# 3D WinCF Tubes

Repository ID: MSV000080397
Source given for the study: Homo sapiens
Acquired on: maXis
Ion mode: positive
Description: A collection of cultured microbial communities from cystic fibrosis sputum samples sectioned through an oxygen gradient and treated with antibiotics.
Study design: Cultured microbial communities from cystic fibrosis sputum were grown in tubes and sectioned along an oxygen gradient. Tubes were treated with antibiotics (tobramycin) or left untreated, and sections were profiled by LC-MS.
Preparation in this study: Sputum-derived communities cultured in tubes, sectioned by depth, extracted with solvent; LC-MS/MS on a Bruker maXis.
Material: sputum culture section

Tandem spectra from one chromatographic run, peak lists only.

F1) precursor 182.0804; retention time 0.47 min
```text
63.9490=82
77.0343=60
91.0522=1000
92.0562=140
93.0550=67
95.0469=114
107.0470=253
108.0497=61
117.0712=78
118.0613=58
119.0482=251
120.0508=126
121.0535=76
123.0432=129
135.0672=55
136.0813=78
```

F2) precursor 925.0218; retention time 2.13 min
```text
265.0543=70
331.9765=83
369.9322=55
566.9500=66
609.5435=32
610.5549=59
624.9419=66
677.0604=36
680.1052=61
751.4268=49
762.2383=51
817.1242=67
818.2838=31
840.6453=31
840.7318=37
865.1315=44
901.3199=60
913.4454=31
919.8550=49
920.1082=46
922.0123=1000
923.0117=370
```

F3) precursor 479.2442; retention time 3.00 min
```text
102.9887=161
116.0693=333
127.0828=153
142.0446=172
155.0812=211
171.0768=341
173.0937=434
177.0490=217
183.1453=260
207.1251=219
251.1121=587
252.1207=285
268.1299=322
286.1420=1000
287.1404=238
288.1519=194
308.1311=355
377.2712=157
382.2218=172
383.1911=397
438.2276=159
440.2054=196
```

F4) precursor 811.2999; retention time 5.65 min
```text
134.9982=128
146.9791=140
151.0484=119
156.9987=146
184.0746=219
209.9268=153
252.1190=122
268.1022=122
376.2450=128
394.9173=140
402.0161=119
410.1618=200
425.1368=1000
426.1375=484
427.1385=133
500.8547=113
566.4207=115
588.1752=115
626.4941=110
704.7368=110
762.7113=115
764.3592=160
```

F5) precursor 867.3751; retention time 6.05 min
```text
107.9701=102
210.0279=89
247.0602=80
302.9836=102
340.2941=89
371.2650=112
408.9817=115
437.1916=95
438.1899=84
439.1920=115
453.1678=1000
454.1711=294
455.1705=163
457.1647=80
463.1515=84
497.0103=84
531.2658=90
599.5015=82
609.9428=82
698.5667=97
704.9648=95
841.2011=87
```

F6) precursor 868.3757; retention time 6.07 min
```text
137.1316=46
318.0339=39
334.8665=51
373.1016=39
379.1001=44
393.2956=43
415.2199=56
437.1907=69
439.1916=45
443.1162=38
453.1683=1000
453.2793=37
454.1686=172
454.2321=74
455.1711=120
567.3487=42
604.5784=42
633.2045=48
673.2603=45
711.8422=39
750.9761=37
766.0203=48
```

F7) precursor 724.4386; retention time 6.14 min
```text
128.9516=83
142.1562=93
186.1430=90
203.1112=93
212.1333=83
310.6612=74
313.3165=105
394.4203=105
437.1914=1000
438.1949=211
438.2925=86
445.0435=84
477.8848=78
521.1610=90
533.0496=84
533.1230=87
563.1477=99
574.8406=98
608.3385=77
681.1184=83
682.0318=96
687.0663=92
```

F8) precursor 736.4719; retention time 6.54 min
```text
86.0948=80
118.0843=99
140.0309=107
162.0477=93
184.0717=514
186.0805=83
295.2275=86
317.1305=82
324.1748=90
350.9924=80
358.0175=96
437.1889=1000
437.2609=97
438.1956=371
439.1956=99
485.2652=88
509.0247=80
522.2865=85
583.2251=82
602.5955=82
640.2216=91
642.2502=101
```

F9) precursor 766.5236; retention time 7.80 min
```text
95.0828=136
183.1393=122
184.0730=1000
185.0729=314
186.0757=168
234.9758=134
255.1394=122
267.2601=132
277.2172=138
341.2980=168
392.2123=122
412.3894=130
467.3728=235
507.4091=294
566.7808=132
577.5255=189
589.4758=231
608.4971=144
625.5179=361
626.5194=158
627.5356=288
628.5352=177
```

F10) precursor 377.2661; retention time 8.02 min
```text
105.0671=481
135.0008=558
135.1140=539
136.0746=596
148.0852=490
150.0974=490
178.9482=500
181.1514=654
182.0826=990
190.0361=692
190.0964=586
191.0679=461
195.0890=1000
213.1566=731
230.1199=500
271.1448=461
294.1258=461
297.0753=404
301.7221=433
305.2196=539
319.2088=481
361.3469=471
```

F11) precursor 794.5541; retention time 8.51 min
```text
105.0650=114
111.1096=119
184.0719=1000
341.3046=124
495.4033=276
535.4303=159
603.5175=129
605.5490=147
606.5565=210
614.4723=115
617.5173=283
618.5244=191
619.5114=138
626.5248=122
635.5305=119
651.5357=124
652.5430=189
653.5411=339
654.5575=171
735.4507=210
737.4703=206
792.4888=131
```

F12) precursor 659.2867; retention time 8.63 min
```text
101.0653=65
162.0479=70
176.0614=72
183.1098=67
186.0807=101
199.0887=77
227.1831=97
242.0646=77
264.2664=68
268.1906=74
337.0165=65
341.6596=81
352.1670=74
469.1129=80
526.1801=94
582.2428=205
583.2482=179
607.3677=70
639.3077=161
639.3828=83
656.6939=73
659.2868=1000
```

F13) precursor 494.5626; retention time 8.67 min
```text
153.1249=118
164.0708=86
184.0766=104
189.1409=125
215.0790=138
242.2840=102
250.1629=145
270.3170=152
270.9252=95
271.3409=145
298.7114=95
307.1044=211
336.1554=145
349.2702=102
350.1661=86
376.2143=122
385.2672=86
440.2920=98
478.5669=102
492.2881=109
492.4336=122
494.5677=1000
```

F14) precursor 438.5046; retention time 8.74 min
```text
95.0813=139
135.0908=132
136.1232=177
147.0107=111
149.0253=103
149.1296=141
163.1074=139
166.9300=169
173.0396=117
184.0686=220
193.1618=122
201.1188=147
214.2492=124
268.0798=90
273.0268=85
295.3167=83
298.2687=92
324.2646=115
326.3027=1000
359.2262=113
419.2971=90
438.5068=237
```

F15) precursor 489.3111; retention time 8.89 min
```text
95.0832=235
105.0813=120
122.1058=100
136.0769=111
140.0711=111
145.1032=124
167.0945=109
184.0714=178
195.1756=156
201.0484=124
211.1963=117
212.2346=137
224.0123=102
255.1269=100
277.2209=133
302.2056=141
344.1221=113
374.2778=102
436.2932=96
441.3901=111
450.2039=100
489.3110=1000
```

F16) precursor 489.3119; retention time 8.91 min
```text
103.1200=90
125.0003=59
130.0872=58
161.1331=59
199.0604=58
201.0539=77
210.1793=72
213.1071=58
227.2189=92
264.2625=68
266.2861=65
328.1888=73
330.2330=70
338.9897=64
343.2154=73
363.1723=64
379.1544=87
421.3264=60
444.3265=100
487.1678=65
487.2380=65
489.3134=1000
```

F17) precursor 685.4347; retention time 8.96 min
```text
99.0885=114
123.1139=133
139.1385=102
184.0732=613
250.1745=123
267.1854=166
301.2076=91
311.2675=104
324.9915=102
373.2284=100
407.2386=112
476.3648=91
497.2710=94
507.4117=125
539.3047=96
540.3254=125
547.4581=127
612.4537=96
664.4589=114
683.4962=110
683.9120=98
685.4364=1000
```

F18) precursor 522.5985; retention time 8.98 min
```text
85.0999=162
103.0474=102
140.0640=245
141.1483=93
149.0229=121
184.0714=88
202.1605=143
233.8469=93
249.0734=95
254.2799=112
270.3107=148
303.2433=86
320.1933=109
357.2435=83
362.1938=107
396.2187=179
407.2389=107
425.3963=129
520.2494=114
520.3776=143
520.4308=133
522.5980=1000
```

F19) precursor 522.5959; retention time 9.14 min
```text
45.9694=79
96.0431=93
98.0424=74
125.0046=107
162.0451=99
184.0735=107
216.1794=74
220.0930=87
264.2675=91
265.1647=87
271.3277=96
306.2619=109
326.3114=88
340.1873=76
366.2703=129
387.2831=112
393.3940=107
479.3567=88
479.3889=87
520.4376=90
520.5682=90
522.5963=1000
```

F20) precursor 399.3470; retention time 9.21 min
```text
97.1020=151
109.0998=123
173.0882=125
184.0717=1000
185.1354=125
245.1111=119
264.2709=112
265.0808=110
265.2750=127
267.2699=101
279.9980=144
284.0138=112
304.3206=121
327.1129=121
339.1252=97
340.9653=116
355.3410=99
358.4015=110
373.2976=138
389.3007=147
397.2890=216
397.3787=103
```

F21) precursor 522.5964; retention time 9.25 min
```text
123.0786=54
156.9964=46
159.0705=89
169.9303=42
173.0227=76
184.0716=128
196.1515=63
242.1819=55
258.2766=49
368.2107=47
404.3554=50
425.3222=44
450.4229=46
480.2993=42
488.3136=50
491.4241=72
504.3535=44
504.4427=43
519.4513=55
520.0812=60
520.4031=58
522.5982=1000
```

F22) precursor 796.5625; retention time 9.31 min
```text
100.0785=57
121.1019=63
184.0725=1000
185.0747=68
186.0726=55
192.0005=55
202.1690=55
238.1803=55
264.2628=58
339.2880=75
341.3082=79
506.4186=58
585.5470=59
589.5607=87
611.4659=55
612.4739=58
615.4926=58
651.5344=86
653.5509=81
736.5566=56
782.5726=78
796.5518=142
```

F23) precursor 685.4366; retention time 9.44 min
```text
86.0874=126
133.0628=113
133.0860=159
177.1046=124
184.0707=166
215.1752=111
313.2722=122
319.2225=133
327.1954=107
353.3238=111
377.2097=131
393.9383=120
425.3219=129
440.2085=113
496.2585=107
534.4313=113
542.4758=107
552.3309=231
617.5088=203
636.5751=115
683.4492=200
685.4327=1000
```

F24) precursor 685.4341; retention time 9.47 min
```text
121.0971=112
180.1170=112
184.0700=197
185.0755=133
190.1562=116
213.1096=94
248.1919=108
254.9961=102
264.2718=201
282.2438=102
313.2657=104
336.1403=98
408.3016=94
479.2100=116
527.8429=102
546.0321=122
572.0070=104
617.5054=104
664.4374=122
665.4215=102
665.4665=159
685.4333=1000
```

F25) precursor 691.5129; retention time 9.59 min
```text
85.0963=125
133.0813=122
152.0815=127
155.1786=107
172.0907=101
184.0727=494
203.1396=101
276.2190=125
280.2577=127
302.2126=112
355.2063=103
409.2512=127
415.2367=109
547.4606=125
573.4976=103
579.4971=122
651.3611=105
653.0314=107
655.4567=122
688.4841=151
689.4938=256
691.5085=1000
```

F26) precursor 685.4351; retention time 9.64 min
```text
101.0692=90
159.1181=94
184.0761=112
217.8311=116
223.1738=112
226.2221=94
245.1327=95
259.1526=133
266.2146=92
346.2675=119
383.3422=116
497.4442=92
517.3872=92
552.3964=101
608.3723=92
618.5095=95
627.3797=92
634.5056=92
639.6233=95
657.4880=90
666.5254=90
685.4359=1000
```

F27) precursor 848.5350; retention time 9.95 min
```text
146.9826=236
184.0728=1000
185.0793=109
274.1313=158
285.9902=139
311.2919=109
521.3738=118
542.4852=189
595.4583=114
630.5910=135
721.4695=135
723.4844=122
725.5555=173
758.5701=133
779.5421=143
780.5466=206
781.5485=318
782.5568=295
783.5646=206
785.4976=118
790.5898=116
846.7294=112
```

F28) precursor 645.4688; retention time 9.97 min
```text
132.1038=157
139.0822=160
184.0739=165
205.0820=144
227.2009=132
264.2684=134
327.1021=134
333.2057=129
337.2899=152
361.2067=144
389.2300=240
411.3567=162
426.3682=147
486.4265=157
549.2801=134
571.5136=147
573.4494=134
605.5662=162
635.2271=152
642.3663=139
643.4637=187
645.4700=1000
```

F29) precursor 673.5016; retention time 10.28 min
```text
96.0882=151
119.0826=176
155.1021=151
188.1012=159
199.1310=139
205.0995=169
208.1197=134
224.1614=134
229.1322=174
235.1958=131
263.2397=134
322.2316=154
335.2222=305
335.2748=136
337.2505=139
529.6048=151
537.8574=144
577.5232=144
587.5409=161
671.4809=378
671.5903=128
673.4999=1000
```

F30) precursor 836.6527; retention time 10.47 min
```text
107.0837=155
125.0070=155
184.0717=1000
184.1098=190
207.9938=160
227.1980=170
263.1393=232
599.5015=145
654.6085=160
703.4983=167
705.8729=155
771.5822=167
773.4939=155
779.5897=175
780.5576=185
781.5464=158
782.5729=192
794.6057=148
833.5714=172
834.5974=165
836.6534=404
836.6649=384
```

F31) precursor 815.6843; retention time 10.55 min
```text
108.0527=53
120.9749=54
146.9772=136
152.0299=54
176.9884=56
184.0719=1000
194.1217=53
239.1291=59
252.2667=123
253.2633=64
255.1046=54
264.2670=164
356.2559=53
607.5591=61
616.6052=132
617.6303=74
634.6005=114
635.6122=116
643.5374=54
796.6699=107
797.6648=81
812.5099=57
```

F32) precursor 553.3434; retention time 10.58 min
```text
165.0634=89
176.0644=101
254.2835=129
255.2926=90
256.2623=147
266.1798=92
282.3209=144
285.1883=102
296.2576=93
298.3106=112
364.1682=89
392.3710=93
441.2103=284
460.3803=106
497.2794=1000
498.2834=283
499.2892=154
508.5494=124
509.5497=87
534.5620=93
550.6287=373
551.6306=309
```

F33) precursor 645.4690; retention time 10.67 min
```text
109.1051=176
115.0818=130
135.1093=123
200.2459=130
210.0251=151
253.2824=146
264.2687=193
281.1069=139
294.2110=135
314.2736=128
315.2752=132
333.2046=137
335.2320=125
337.2318=148
389.2226=130
389.3010=146
511.4367=128
556.3568=148
562.0493=130
582.5205=123
643.5273=267
645.4684=1000
```

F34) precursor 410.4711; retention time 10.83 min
```text
104.0062=77
107.9661=80
114.0944=104
117.0650=89
124.9982=90
140.9879=84
141.1413=100
148.0369=67
167.0406=73
168.1730=77
184.0715=80
185.0707=93
199.2487=112
207.1284=92
217.0898=84
225.0400=101
235.0615=81
355.1915=66
372.1659=93
390.3138=75
408.3390=90
410.4731=1000
```

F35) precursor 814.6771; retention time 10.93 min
```text
86.0950=74
120.9642=140
125.0017=84
146.9810=122
184.0734=1000
185.0717=189
252.2661=129
264.2691=167
265.2722=124
287.2024=81
301.7984=74
417.2730=76
615.5011=148
616.6037=175
618.6151=90
634.6076=84
643.4564=75
644.5479=79
658.5247=74
673.5193=74
810.5996=224
811.6046=80
```

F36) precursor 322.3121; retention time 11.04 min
```text
64.9372=67
94.0609=112
97.0476=190
110.0578=118
110.0982=123
129.0041=72
147.0957=70
156.0794=88
168.0602=95
173.0968=62
197.0890=108
212.1023=80
214.1221=77
219.1015=83
238.1107=75
241.1108=73
243.1214=70
251.1398=82
265.1208=91
279.1384=108
320.1604=240
322.3101=1000
```

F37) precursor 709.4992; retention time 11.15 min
```text
131.1642=103
164.0123=94
184.0728=147
202.1264=108
328.2788=97
435.2264=92
478.1671=85
593.3891=94
641.5100=562
642.5150=286
643.5194=92
643.5482=88
647.4398=89
651.2066=118
663.4193=86
667.2365=1000
668.2398=353
669.2360=747
670.2284=167
671.2373=106
685.2430=103
686.2502=227
```

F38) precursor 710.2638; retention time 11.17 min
```text
86.0930=107
184.0686=109
333.0655=111
381.2940=115
403.2210=107
411.0987=113
441.1143=113
561.6954=132
562.4401=107
607.3825=113
611.1700=107
641.5104=356
642.5099=140
643.5200=283
651.2004=147
664.4591=124
667.2359=1000
668.2441=281
669.2354=514
670.2369=268
671.2374=174
707.5213=109
```

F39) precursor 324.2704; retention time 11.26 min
```text
99.0133=287
110.0309=72
110.0559=87
113.0245=74
114.0327=64
116.0540=91
124.1017=97
128.0513=75
160.0951=64
168.0851=91
188.0217=87
199.0996=83
221.0763=104
224.1460=74
230.8684=69
232.9932=87
238.1617=75
240.1137=74
267.1561=86
268.1349=51
282.1574=84
324.2709=1000
```

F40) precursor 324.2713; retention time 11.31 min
```text
68.9408=53
98.0071=72
99.0114=83
112.0190=132
117.1423=62
126.0354=125
151.0071=66
154.0711=81
160.9843=78
168.1831=79
186.2216=57
193.1093=62
196.1126=57
199.7876=90
226.1027=50
266.2894=71
280.0778=61
281.1001=50
304.1508=62
315.1621=50
322.3024=55
324.2716=1000
```

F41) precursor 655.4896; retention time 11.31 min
```text
95.0832=92
134.0914=102
184.0713=102
195.1367=90
243.2040=90
264.2588=102
306.3005=102
309.2787=90
311.8887=82
320.2216=148
337.2791=99
351.2460=102
354.8540=82
355.2773=89
356.2747=95
477.9021=101
540.9079=85
542.3884=95
588.4218=90
588.5311=181
611.3358=101
655.4910=1000
```

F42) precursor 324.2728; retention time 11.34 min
```text
82.9427=117
98.0015=109
99.0115=219
103.0232=93
108.0509=100
112.0184=240
126.0340=104
151.1224=91
154.0715=109
169.0819=117
182.0828=81
187.1212=102
200.0860=68
211.1015=72
224.1437=81
238.0827=79
239.1113=91
251.1268=143
264.1599=73
283.1509=90
309.1468=111
324.2715=1000
```

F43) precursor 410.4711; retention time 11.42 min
```text
93.0586=129
149.1076=145
158.1491=117
158.1891=98
174.9630=145
176.0638=129
186.2242=117
206.0937=108
214.0598=89
256.2581=54
260.1230=105
267.1299=145
295.0943=112
311.1375=101
351.1451=77
352.1366=84
354.2511=103
373.6623=138
410.4710=1000
```

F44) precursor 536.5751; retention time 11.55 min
```text
90.9821=146
176.0720=180
227.1052=159
238.8926=142
254.2805=195
281.0505=185
281.2966=166
282.0509=144
282.2766=310
282.3214=146
299.0600=514
299.3033=238
300.0575=187
301.9984=178
341.0169=234
344.9792=250
359.0209=138
409.0179=142
415.0321=240
503.1046=142
533.5639=146
536.5801=1000
```

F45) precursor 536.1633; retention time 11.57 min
```text
91.0636=158
104.0060=139
148.0584=143
150.0485=147
180.1732=139
239.0940=171
262.2527=207
281.0516=280
282.2774=190
284.0414=156
297.0851=143
299.0602=1000
300.0542=291
300.3097=143
301.0602=229
341.0103=169
359.0306=194
399.3144=139
415.0370=280
430.4301=162
492.5555=143
520.5298=175
```

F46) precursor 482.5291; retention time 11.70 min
```text
97.1011=82
133.0768=84
158.1519=112
176.0667=96
184.8895=160
190.7823=82
218.1278=84
228.2332=92
242.2812=81
254.2822=86
256.2659=174
257.2665=174
282.3117=145
303.1880=95
311.3590=84
321.9066=98
384.1371=79
407.3433=81
464.5208=149
480.5129=1000
480.5464=621
482.5271=305
```

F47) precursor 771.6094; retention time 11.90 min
```text
99.0788=178
126.9618=123
164.0027=123
184.0712=1000
186.1189=161
189.1605=174
195.0017=192
195.1010=137
312.8554=126
341.3095=143
405.1682=150
469.3436=130
483.3680=148
564.9805=145
591.4986=130
605.5628=137
627.5336=269
628.5385=139
629.5487=216
638.4692=130
711.5842=139
771.6097=429
```

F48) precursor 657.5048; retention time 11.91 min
```text
117.0886=55
131.0140=59
154.1254=64
191.1668=60
216.0103=52
217.1951=47
228.1429=48
289.2471=50
319.2257=104
319.2975=49
321.2411=73
337.2730=60
339.2823=90
355.2774=48
377.2640=75
385.3418=81
541.4815=55
565.6365=47
588.5426=79
655.4329=51
655.4960=47
657.5062=1000
```

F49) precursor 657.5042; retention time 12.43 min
```text
101.0653=104
214.1182=100
216.9168=115
218.9151=110
257.0004=140
283.2572=121
289.2132=112
317.2082=100
355.2885=131
391.2211=108
414.3457=117
428.2463=115
431.9772=100
527.4240=117
532.3889=150
614.4874=102
618.5001=119
641.5910=115
654.3015=106
654.6946=108
655.5886=119
657.5058=1000
```

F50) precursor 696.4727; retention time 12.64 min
```text
53.0613=104
97.1017=120
125.1022=91
160.0344=138
167.9997=117
240.2364=100
287.7606=106
353.2410=138
362.9269=108
415.3041=145
467.3478=125
495.0033=124
508.2706=104
560.4984=1000
560.6127=93
561.5022=446
562.5083=249
563.5041=117
654.5693=109
693.5195=125
693.6102=204
694.6282=228
```

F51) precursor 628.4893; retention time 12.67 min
```text
90.9717=45
115.0872=61
257.2587=44
283.3343=43
300.1221=43
311.2467=53
341.2960=45
357.9841=48
365.1354=51
368.3484=44
380.8287=47
466.4129=50
542.4951=45
560.5021=1000
560.5692=78
560.6078=43
560.6244=91
561.5014=412
562.1765=48
562.5040=122
572.5031=45
585.4507=47
```

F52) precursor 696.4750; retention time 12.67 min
```text
132.0971=72
133.0974=88
151.1465=61
158.0369=74
162.0494=70
229.1288=60
253.9218=72
255.0000=61
264.2660=56
297.7369=74
309.2894=56
314.9752=71
341.9757=66
367.3533=56
467.7361=74
478.9154=74
560.4999=1000
561.5061=450
562.5035=163
616.9441=60
657.6366=57
694.6290=121
```

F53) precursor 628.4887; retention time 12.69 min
```text
105.0714=45
113.0713=42
115.0841=47
127.1075=45
133.0884=47
147.0134=39
149.1348=36
177.1210=39
235.2447=37
336.7908=39
406.1091=37
520.6176=42
560.0256=46
560.4992=1000
561.2117=40
561.5028=504
561.6356=39
562.5053=124
563.3799=42
575.4984=39
589.0164=37
625.3276=36
```

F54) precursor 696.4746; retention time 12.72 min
```text
158.9615=44
184.1958=54
226.9487=61
232.9817=63
270.3046=60
294.9484=45
336.2583=44
343.0026=46
368.3947=47
410.4470=44
427.3467=45
429.8859=44
497.0067=50
560.4348=56
560.5026=1000
561.5042=387
562.5101=72
575.5520=57
578.5125=46
692.6436=45
693.5555=49
694.6476=116
```

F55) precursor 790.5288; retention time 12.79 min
```text
184.0719=1000
205.1046=120
216.9107=122
233.1722=128
288.2603=111
317.8920=111
337.2714=126
339.2969=118
392.8816=126
448.0169=134
505.3446=130
505.8095=157
560.5021=167
561.4971=126
588.5513=126
589.4583=115
725.5582=113
748.4937=134
787.7943=128
788.5159=235
788.6816=138
790.5291=142
```

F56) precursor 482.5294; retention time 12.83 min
```text
134.9973=117
176.0587=125
177.0704=130
187.1125=122
201.2146=137
212.2346=127
215.2541=166
226.2489=137
228.2261=149
240.2678=106
242.2810=137
254.2839=204
256.2964=132
258.2738=139
259.0887=98
259.2744=134
442.3845=127
464.5179=218
479.0283=103
479.4968=149
480.5493=1000
482.5262=813
```

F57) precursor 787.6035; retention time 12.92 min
```text
95.0811=75
97.8535=69
101.0691=76
101.1171=67
114.0899=77
120.9660=76
124.0843=65
146.9803=120
162.0957=78
162.9979=64
164.0045=71
176.0619=69
184.0708=1000
185.0747=112
214.0655=71
263.2292=62
274.9710=69
291.2277=85
445.3447=64
524.3552=67
784.5814=68
787.5936=118
```

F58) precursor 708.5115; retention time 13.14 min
```text
95.0872=92
120.9642=101
184.0718=320
185.0761=98
186.0797=92
248.0363=111
439.1926=102
440.1951=98
490.0645=95
495.2653=661
495.3139=203
496.2650=560
504.9440=96
551.3308=946
552.3314=440
553.3350=186
607.3889=1000
607.4927=123
608.3942=323
609.4056=222
663.4575=414
664.4535=367
```
